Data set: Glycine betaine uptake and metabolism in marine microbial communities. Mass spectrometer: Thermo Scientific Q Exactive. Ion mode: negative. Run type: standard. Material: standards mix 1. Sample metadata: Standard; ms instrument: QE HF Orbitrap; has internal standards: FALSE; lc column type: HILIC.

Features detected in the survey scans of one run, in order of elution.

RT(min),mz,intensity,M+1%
11.59,123.9010,1.6e5,-
11.60,145.0510,5.4e5,-
11.60,197.0217,3.5e5,-
11.60,328.0588,1.0e5,-
11.62,214.0803,1.4e5,-
11.62,78.9579,1.3e5,-
11.63,61.0174,7.4e5,-
11.63,337.9064,6.9e5,-
11.63,256.0956,4.2e5,-
11.63,116.9334,1.7e5,-
11.63,226.0484,1.4e5,-
11.63,103.9978,1.1e5,-
11.65,60.9804,7.6e5,-
11.66,87.0076,1.6e5,-
11.66,173.0087,1.3e5,-
11.68,74.0235,3.1e5,-
11.68,293.1760,1.2e5,-
11.70,65.0133,4.8e5,-
11.70,82.0286,3.3e5,-
11.70,163.0616,3.2e5,-
11.70,61.0271,3.0e5,-
11.70,99.0188,2.6e5,-
11.70,114.0185,1.9e5,-
11.70,96.9763,1.9e5,-
11.70,186.0780,1.9e5,-
11.70,124.0506,1.9e5,-
11.70,137.0347,1.2e5,-
11.71,112.0393,8.7e5,-
11.71,98.0236,4.4e5,-
11.71,227.8616,2.1e5,-
11.71,138.0663,1.4e5,-
11.71,107.0433,1.4e5,-
11.73,284.2681,1.2e5,-
11.74,196.0223,1.5e5,-
11.76,60.8695,6.0e5,-
11.77,87.0188,1.3e5,-
11.79,171.1383,1.5e5,-
11.79,162.0665,9.3e4,-
11.81,63.9995,1.5e5,-
11.82,213.0729,1.7e5,-
11.84,404.1048,9.0e5,-
11.84,61.0107,1.2e5,-
11.85,487.1310,4.4e5,-
11.85,61.0269,2.9e5,-
11.85,363.0912,2.2e5,-
11.87,363.0789,1.3e5,-
11.88,60.9568,3.0e5,-
11.88,474.1469,1.7e5,-
11.90,73.0283,5.1e5,-
11.90,377.0860,1.8e5,-
11.90,156.9423,1.4e5,-
11.90,138.0187,1.3e5,-
11.90,405.1080,1.3e5,-
11.90,80.0105,1.3e5,-
11.91,61.0368,1.7e5,-
11.91,85.0283,1.5e5,-
11.91,99.0076,1.4e5,-
11.93,105.0447,4.6e5,-
11.93,118.0400,3.6e5,-
11.93,121.0509,3.3e5,-
11.93,133.0510,2.2e5,-
11.93,159.0668,2.2e5,-
11.93,247.9355,1.7e5,-
11.93,808.1191,1.6e5,-
11.94,130.0400,3.0e5,-
11.94,177.0774,1.1e5,-
11.96,109.0396,8.9e5,-
11.96,145.0510,6.5e5,-
11.96,91.0290,5.1e5,-
11.96,120.0556,3.3e5,-
11.96,245.9387,2.9e5,-
11.96,123.0553,2.1e5,-
11.96,189.0776,1.9e5,-
11.96,110.0348,1.8e5,-
11.96,175.0619,1.7e5,-
11.96,221.9992,1.7e5,-
11.96,99.0188,1.4e5,-
11.97,92.0242,4.0e5,-
11.97,148.0507,3.5e5,-
11.97,221.9718,3.4e5,-
11.97,136.0506,2.9e5,-
11.97,163.0617,2.8e5,-
11.97,122.0348,2.0e5,-
11.99,122.0237,6.6e5,-
11.99,147.0290,2.2e5,-
11.99,343.0637,1.9e5,-
11.99,78.9579,1.5e5,-
12.00,245.0867,4.0e5,-
12.02,96.9685,5.9e5,-
12.04,171.0667,4.5e5,-
12.04,157.0511,2.9e5,-
12.04,214.0805,1.9e5,-
12.04,263.0976,1.3e5,-
12.05,141.0005,1.3e5,-
12.05,111.0553,1.3e5,-
12.05,808.1184,1.3e5,-
12.07,239.9447,1.2e5,-
12.07,199.1698,8.6e4,-
12.08,60.8695,7.6e5,-
12.08,61.9981,2.0e5,-
12.10,239.0165,4.0e5,-
12.10,60.9566,3.9e5,-
12.10,339.9043,3.4e5,-
12.10,60.9786,1.5e5,-
12.11,124.0505,1.2e5,-
12.11,161.0454,1.1e5,-
12.11,246.9299,1.0e5,-
12.13,96.9763,1.6e5,-
12.13,164.0345,1.1e5,-
12.13,135.9442,9.7e4,-
12.14,267.0481,8.1e5,-
12.14,148.9611,1.3e5,-
12.14,89.0232,9.6e4,-
12.16,171.1383,1.5e5,-
12.17,227.8575,2.0e5,-
12.17,138.0187,1.4e5,-
12.17,293.1760,1.0e5,-
12.19,226.0542,3.5e5,-
12.21,61.0059,1.9e5,-
12.21,196.0699,1.7e5,-
12.22,156.9423,1.5e5,-
12.24,154.0614,1.0e5,-
12.25,107.0433,1.4e5,-
12.25,172.9765,1.3e5,-
12.32,560.8761,1.7e5,-
12.33,71.0126,2.7e5,-
12.33,293.1761,8.1e4,-
12.35,61.0270,2.8e5,-
12.40,237.1245,1.1e5,-
12.41,65.0133,3.9e5,-
12.41,102.0548,9.5e4,-
12.45,271.1051,8.0e5,-
12.45,157.0117,1.0e5,-
12.46,114.9351,2.1e5,-
12.48,60.8695,6.9e5,-
12.48,101.0233,9.4e4,-
12.51,172.9761,2.0e5,-
12.53,227.8598,2.3e5,-
12.53,148.9610,1.6e5,-
12.53,238.9486,1.5e5,-
12.53,103.9978,1.2e5,-
12.54,140.9646,2.6e5,-
12.54,61.0271,2.6e5,-
12.54,89.0232,2.0e5,-
12.54,80.0105,1.7e5,-
12.54,162.9592,1.2e5,-
12.56,132.9833,2.0e5,-
12.56,107.0240,1.3e5,-
12.57,150.0664,2.6e5,-
12.61,61.0042,2.6e5,-
12.61,171.1383,1.5e5,-
12.62,118.0400,4.5e5,-
12.64,121.0284,2.6e5,-
12.64,246.9300,2.0e5,-
12.65,88.0028,1.7e5,-
12.65,214.0796,1.4e5,-
12.65,135.9442,1.2e5,-
12.67,92.0242,4.0e5,-
12.67,134.0350,3.6e5,-
12.67,136.0506,3.1e5,-
12.67,122.0349,2.4e5,-
12.67,147.0667,2.1e5,-
12.67,175.0619,2.0e5,-
12.67,111.0553,1.8e5,-
12.67,110.0348,1.8e5,-
12.67,100.0393,1.3e5,-
12.69,145.0510,7.7e5,-
12.69,61.0173,5.8e5,-
12.69,131.0354,4.8e5,-
12.69,120.0556,4.0e5,-
12.69,171.0669,4.0e5,-
12.69,157.0511,3.5e5,-
12.69,105.0447,3.5e5,-
12.69,163.0618,3.3e5,-
12.69,121.0509,3.3e5,-
12.69,148.0507,3.1e5,-
12.69,159.0668,2.7e5,-
12.69,123.0553,2.6e5,-
12.69,133.0510,2.3e5,-
12.69,186.0779,2.3e5,-
12.69,162.0664,1.8e5,-
12.69,144.0558,1.7e5,-
12.70,94.9892,1.2e5,-
12.72,180.9574,3.1e5,-
12.74,109.0396,9.0e5,-
12.74,99.0188,1.6e5,-
12.74,125.0346,1.5e5,-
12.74,222.9146,1.2e5,-
12.75,560.8759,1.4e5,-
12.75,101.0233,9.4e4,-
12.75,132.0291,9.3e4,-
12.77,866.1244,3.6e5,-
12.77,61.0358,2.8e5,-
12.77,381.5431,2.0e5,-
12.77,60.9739,1.5e5,-
12.77,373.5450,1.3e5,-
12.77,432.5582,1.2e5,-
12.77,237.1244,1.2e5,-
12.78,382.5506,3.6e5,-
12.78,194.9054,1.3e5,-
